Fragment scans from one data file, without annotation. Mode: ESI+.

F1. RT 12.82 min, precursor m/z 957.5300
{"Mz": [487.1866,622.0624,705.5006,823.4716,955.4811,955.5983,957.5190,957.5289,957.5386], "ab": [285,150,280,217,243,150,999,952,926]}

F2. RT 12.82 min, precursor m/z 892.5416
{"Mz": [105.0687,105.0703,105.0719,107.0738,131.0873,133.0870,133.0888,147.0823,149.0976,200.2385,609.3347,892.5294,892.5435,892.5482], "ab": [322,542,882,184,327,379,345,195,265,241,202,319,288,999]}

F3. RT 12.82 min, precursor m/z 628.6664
{"Mz": [296.3371,534.5971,626.6626,628.6659], "ab": [29,28,999,94]}

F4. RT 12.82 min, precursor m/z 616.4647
{"Mz": [117.0945,142.9415,148.9761,217.1023,599.4320,616.4626,616.4666], "ab": [336,342,399,383,285,999,228]}

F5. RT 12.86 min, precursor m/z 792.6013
{"Mz": [123.0263,128.0725,128.1458,128.1476,130.1572,130.1590,130.1608,130.1626,131.1652,131.1706,200.2363,270.3191,792.6036,792.6080], "ab": [40,42,83,79,133,272,999,573,108,42,49,58,44,41]}

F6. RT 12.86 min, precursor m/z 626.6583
{"Mz": [296.3371,296.3398,535.6024,605.5217,619.6409,624.6546,626.6547,626.6586,626.6626,626.6666], "ab": [7,8,7,9,5,6,170,293,999,237]}

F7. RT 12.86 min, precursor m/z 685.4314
{"Mz": [97.0648,113.0986,287.3182,528.2730,559.5183,673.6864,683.4960,683.6324,685.4350,685.4391], "ab": [61,61,34,22,19,18,24,20,215,999]}

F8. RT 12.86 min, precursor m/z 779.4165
{"Mz": [105.0719,309.1355,421.2334,662.4378,709.4727,767.5963,775.5633,777.8182,779.4100,779.4232], "ab": [455,234,201,165,290,238,40,181,475,999]}

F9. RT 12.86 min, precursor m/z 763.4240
{"Mz": [149.1343,176.9234,200.2385,629.3753,663.1335,701.4183,727.4830,749.5040,751.4998,763.4164,763.4208,763.4252,763.4296,763.4339], "ab": [140,177,229,206,137,216,155,206,140,250,894,485,999,424]}

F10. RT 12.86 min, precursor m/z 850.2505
{"Mz": [223.0662,223.0685,371.1000,371.1030,371.1060,372.1022,429.0827,445.1188,445.1222,446.1196,446.1230,446.1263,850.2458,850.2596], "ab": [314,323,640,999,454,341,335,359,558,317,350,347,365,554]}

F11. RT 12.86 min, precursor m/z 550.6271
{"Mz": [550.2940,550.6277,550.6314,550.6351,550.6573,550.6611,550.7463], "ab": [6,308,999,202,8,7,10]}

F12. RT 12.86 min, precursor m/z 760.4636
{"Mz": [105.0703,105.0719,105.0752,105.0784,106.0770,121.0658,133.0870,133.0906,147.0804,221.1397,222.1467,760.4590,760.4633,760.4720], "ab": [999,697,436,233,297,193,215,203,228,241,183,940,887,504]}

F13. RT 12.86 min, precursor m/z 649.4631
{"Mz": [95.0868,417.3375,647.4343,649.4624,649.4705], "ab": [223,143,107,999,673]}

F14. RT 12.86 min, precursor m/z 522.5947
{"Mz": [270.3191,522.6005], "ab": [50,999]}

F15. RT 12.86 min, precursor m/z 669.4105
{"Mz": [101.0613,173.1164,173.1185,245.1746,246.1926,291.2423,317.2370,454.3514,475.0689,543.2953,603.3189,669.4111,669.4152,669.4193], "ab": [999,185,193,145,72,93,67,65,67,97,96,140,358,546]}

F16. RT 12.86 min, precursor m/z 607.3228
{"Mz": [200.2363,393.3387,439.1478,479.3806,529.4105,530.4108,591.4346,605.4401,605.4440,605.4556,607.3196,607.3235,607.3273,607.3312], "ab": [160,93,92,88,104,126,94,256,226,117,397,999,149,617]}

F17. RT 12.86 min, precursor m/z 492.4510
{"Mz": [130.1608,172.1468,198.1487,198.1531,211.1871,357.1511,371.1609,425.1343,476.4545,492.4467,492.4502,492.4537,492.4572], "ab": [358,81,417,137,303,169,228,146,205,254,254,693,999]}

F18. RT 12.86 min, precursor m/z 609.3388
{"Mz": [609.3424,609.3463,609.3698,609.3737,609.3776], "ab": [999,148,9,10,8]}

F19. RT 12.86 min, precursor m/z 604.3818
{"Mz": [121.0675,163.0782,163.0862,177.1294,207.1055,263.1599,263.1650,264.1734,475.2308,475.2377,476.2372,531.2883,532.2977,604.3868], "ab": [589,595,162,999,536,132,614,157,333,237,190,157,148,938]}

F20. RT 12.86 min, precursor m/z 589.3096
{"Mz": [98.0341,101.0645,105.0703,127.0391,142.0606,434.2670,455.2478,476.0993,499.2627,530.2616,571.3397,587.3066,589.3113,589.3151], "ab": [189,178,217,126,198,154,148,115,198,236,156,167,351,999]}

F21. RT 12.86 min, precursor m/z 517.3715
{"Mz": [116.0554,118.1210,118.1296,407.1857,517.3646,517.3682,517.3718], "ab": [111,253,109,114,199,327,999]}

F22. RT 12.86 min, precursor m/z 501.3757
{"Mz": [102.1269,102.1285,102.1317,116.9936,142.9396,142.9415,359.2087,359.2118,385.1764,435.1830,485.3502,499.2768,501.3764,501.3800], "ab": [439,594,119,189,228,347,109,260,124,124,115,111,999,643]}

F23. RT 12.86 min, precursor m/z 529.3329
{"Mz": [101.0597,175.1370,222.9246,269.0890,329.1685,431.0818,461.0147,471.1711,511.3580,511.3901,527.2783,527.4017], "ab": [999,345,282,228,282,260,45,251,273,273,206,363]}

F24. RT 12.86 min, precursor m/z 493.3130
{"Mz": [95.0468,125.0980,140.0804,142.0624,155.0705,157.0802,171.0620,357.1541,431.6792,453.3313,493.3062,493.3132,493.3167,493.3202], "ab": [107,108,79,58,174,129,108,61,96,48,213,456,730,999]}

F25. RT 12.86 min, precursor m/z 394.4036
{"Mz": [95.0853,98.9767,100.0771,118.0781,130.1608,134.0952,156.1389,281.1772,334.3610,355.1501,378.3252,394.4050], "ab": [73,77,126,73,100,186,72,63,77,58,12,999]}

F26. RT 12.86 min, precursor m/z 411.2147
{"Mz": [133.0888,142.9434,244.2377,343.2235,344.2196,370.1873,371.1578,371.1609,371.1670,371.1700,372.1662,411.2135,411.2167,411.2199], "ab": [156,54,61,66,54,73,118,220,162,54,54,433,703,999]}

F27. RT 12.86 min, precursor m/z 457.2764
{"Mz": [101.0613,269.1616,332.2146,355.2096,416.1245,457.2832], "ab": [80,35,40,45,62,999]}

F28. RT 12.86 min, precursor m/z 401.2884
{"Mz": [108.0818,116.1473,199.0774,225.0958,243.1005,299.1648,300.1551,300.1715,300.1742,369.0510,372.0656,401.2857,401.2888,401.2920], "ab": [42,39,44,38,42,28,56,87,45,26,33,340,999,804]}

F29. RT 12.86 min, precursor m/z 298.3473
{"Mz": [125.1333,186.2281,210.2305,298.3481], "ab": [41,57,14,999]}

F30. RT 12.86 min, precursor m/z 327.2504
{"Mz": [221.2314,280.2320,327.2504,327.2533], "ab": [94,81,999,167]}

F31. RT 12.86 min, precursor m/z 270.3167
{"Mz": [186.2216,186.2238,186.2259,270.3165,270.3191], "ab": [6,25,9,450,999]}

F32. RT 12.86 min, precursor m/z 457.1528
{"Mz": [140.9984,152.9916,173.0457,202.9939,216.9277,219.0462,253.8937,275.8920,320.9632,457.1481,457.1515,457.1548,457.1582], "ab": [124,122,112,108,139,97,93,153,79,274,999,987,253]}

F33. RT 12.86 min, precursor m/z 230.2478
{"Mz": [212.2402,213.2428,230.2485,230.2509], "ab": [53,40,864,999]}

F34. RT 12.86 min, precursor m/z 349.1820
{"Mz": [107.9701,135.0044,165.9258,200.1066,212.9567,317.1273,318.1327,349.1835,349.1864], "ab": [43,66,24,17,45,16,34,999,816]}

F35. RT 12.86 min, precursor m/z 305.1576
{"Mz": [143.0625,209.9969,287.1147,305.1558,305.1585,305.1613], "ab": [22,27,43,264,999,395]}

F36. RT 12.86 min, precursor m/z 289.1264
{"Mz": [247.1059,249.9309,289.1237,289.1264,289.1291], "ab": [15,77,256,351,999]}

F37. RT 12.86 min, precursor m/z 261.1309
{"Mz": [229.0726,261.1309,261.1335], "ab": [27,484,999]}

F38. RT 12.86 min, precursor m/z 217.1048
{"Mz": [217.1046,217.1069,217.1093,217.2676], "ab": [870,999,328,12]}

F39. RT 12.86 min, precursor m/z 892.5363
{"Mz": [105.0719,105.0752,106.0721,106.0754,121.0658,133.0888,199.1376,394.8036,728.4338,844.5095,876.5264,892.5246,892.5341,892.5435], "ab": [126,236,266,409,253,999,278,245,207,143,308,173,185,173]}

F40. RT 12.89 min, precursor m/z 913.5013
{"Mz": [374.7804,459.7839,515.2461,795.5025,911.4992,913.5042], "ab": [55,29,145,63,431,999]}

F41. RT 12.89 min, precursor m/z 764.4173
{"Mz": [102.0918,102.1285,185.1557,229.1468,489.3096,723.4012,724.3918,724.4003,724.4131,725.3875,725.4002,725.4087,726.4092,762.5914], "ab": [89,218,87,81,76,999,113,301,176,117,319,159,136,122]}

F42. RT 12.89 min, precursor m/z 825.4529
{"Mz": [179.0315,239.1694,258.1390,289.1076,357.2467,587.3488,823.4489,823.4580,823.4670,823.8253,825.4500,825.4636], "ab": [55,86,107,140,100,24,312,293,127,55,479,999]}

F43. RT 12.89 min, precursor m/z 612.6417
{"Mz": [108.0818,281.2991,282.3178,610.6226,612.6392,612.6431,612.6470], "ab": [98,81,104,66,130,498,999]}

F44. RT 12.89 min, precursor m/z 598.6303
{"Mz": [268.2990,506.5665,569.0229,598.6237,598.6275,598.6314,598.6353,598.6391], "ab": [59,28,27,198,200,999,447,170]}

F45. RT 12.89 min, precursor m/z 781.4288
{"Mz": [186.0901,199.1331,547.3583,582.2776,657.1285,779.4144,779.4321,779.4497,779.5468,781.4275], "ab": [93,15,41,32,62,320,206,100,140,999]}

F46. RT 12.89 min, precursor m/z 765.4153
{"Mz": [95.0483,107.9669,253.1615,481.9478,560.9471,597.0433,631.3591,763.4819,765.4175,765.4263], "ab": [108,69,94,54,73,51,55,138,873,999]}

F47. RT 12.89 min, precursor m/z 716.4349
{"Mz": [105.0687,105.0703,105.0719,105.0735,133.0851,133.0870,133.0888,147.0804,551.0876,716.4264,716.4306,716.4348,716.4391,716.4433], "ab": [195,714,403,290,242,318,184,215,166,230,561,245,999,561]}

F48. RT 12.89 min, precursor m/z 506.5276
{"Mz": [95.0884,97.1022,111.1176,200.2385,270.2464,270.3165,270.3217,271.3203,449.3564,488.5374,506.5309], "ab": [147,106,72,135,40,790,256,246,88,91,999]}

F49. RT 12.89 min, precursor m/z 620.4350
{"Mz": [147.0804,158.9654,173.0811,177.1147,209.1253,289.0673,544.3050,567.2563,569.1284,603.4160,617.3183,620.4318,620.4357,620.4397], "ab": [405,410,446,415,323,323,343,400,318,348,384,661,610,999]}

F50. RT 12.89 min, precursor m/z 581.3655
{"Mz": [111.0443,233.1566,443.1307,454.1661,455.2411,456.2565,463.2330,514.2565,515.2497,537.3080,579.4022,581.3628,581.3666,581.3704], "ab": [99,62,102,67,90,87,72,57,33,108,70,330,999,527]}

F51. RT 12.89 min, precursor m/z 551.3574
{"Mz": [104.9926,126.0685,189.0421,362.0146,417.2697,431.2656,449.2660,509.2268,512.1730,512.2231,533.5855,551.3547,551.3584,551.3621], "ab": [68,70,69,95,84,70,64,65,92,67,123,262,999,363]}

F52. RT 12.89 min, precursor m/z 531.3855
{"Mz": [100.1135,133.0906,152.0723,371.1578,372.1662,403.2381,471.3426,487.7204,515.3645,515.8022,516.3658,516.3730,531.3867], "ab": [123,109,15,16,52,174,64,80,226,16,99,58,999]}

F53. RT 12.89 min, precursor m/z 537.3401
{"Mz": [127.0391,200.2363,281.1693,371.1639,371.1670,384.1939,412.2139,454.1224,471.2397,471.2431,535.3245,537.3373,537.3409,537.3446], "ab": [71,82,103,83,47,49,37,55,63,45,45,164,999,304]}

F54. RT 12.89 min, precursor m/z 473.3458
{"Mz": [125.9372,143.9389,162.0164,315.1773,329.1485,407.1443,450.1372,455.3524,473.3483], "ab": [23,41,53,80,53,17,40,23,999]}

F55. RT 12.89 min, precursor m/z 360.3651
{"Mz": [119.0882,184.2086,268.2990,268.3067,324.3667,358.4305,360.3598,360.3628,360.3658,360.3688], "ab": [76,73,82,47,51,80,246,446,999,786]}

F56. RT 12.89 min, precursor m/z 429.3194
{"Mz": [271.1668,343.2235,343.2499,361.1942,429.3152,429.3185,429.3217,429.3250], "ab": [208,159,246,156,480,639,999,315]}

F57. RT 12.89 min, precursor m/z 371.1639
{"Mz": [100.9549,227.1346,268.3067,371.1639], "ab": [134,105,36,999]}

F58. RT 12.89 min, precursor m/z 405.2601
{"Mz": [97.1038,112.0524,139.1114,155.0725,203.0367,321.1388,325.2723,325.2752,339.1575,339.1604,346.0339,405.2588,405.2620,405.2652], "ab": [36,38,36,34,71,57,46,23,40,43,34,416,999,513]}

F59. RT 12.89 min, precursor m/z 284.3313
{"Mz": [283.8785,284.0250,284.2967,284.3313,284.3340,284.3367,284.3393], "ab": [16,8,41,608,285,999,185]}

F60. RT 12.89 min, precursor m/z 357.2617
{"Mz": [119.0744,298.1844,312.1239,315.1941,357.2587,357.2616,357.2646], "ab": [43,29,40,30,146,999,647]}

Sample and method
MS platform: timsTOF fleX
Study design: Raw timsTOF fleX data were converted to open formats (mzML, imzML) with the TIMSCONVERT workflow to preserve ion mobility data. Samples include extracts from Penicillium atramentosum and Vibrio cholerae, alongside a methanol solvent control.
Run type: blank
Method: timsTOF fleX
Project: TIMSCONVERT Raw Data LC-TIMS-MS/MS MALDI-TIMS-qTOF-DD MAALDI-TIMS-qTOF-IMS
Tags: timsconvert, penicillium, vibrio cholerae
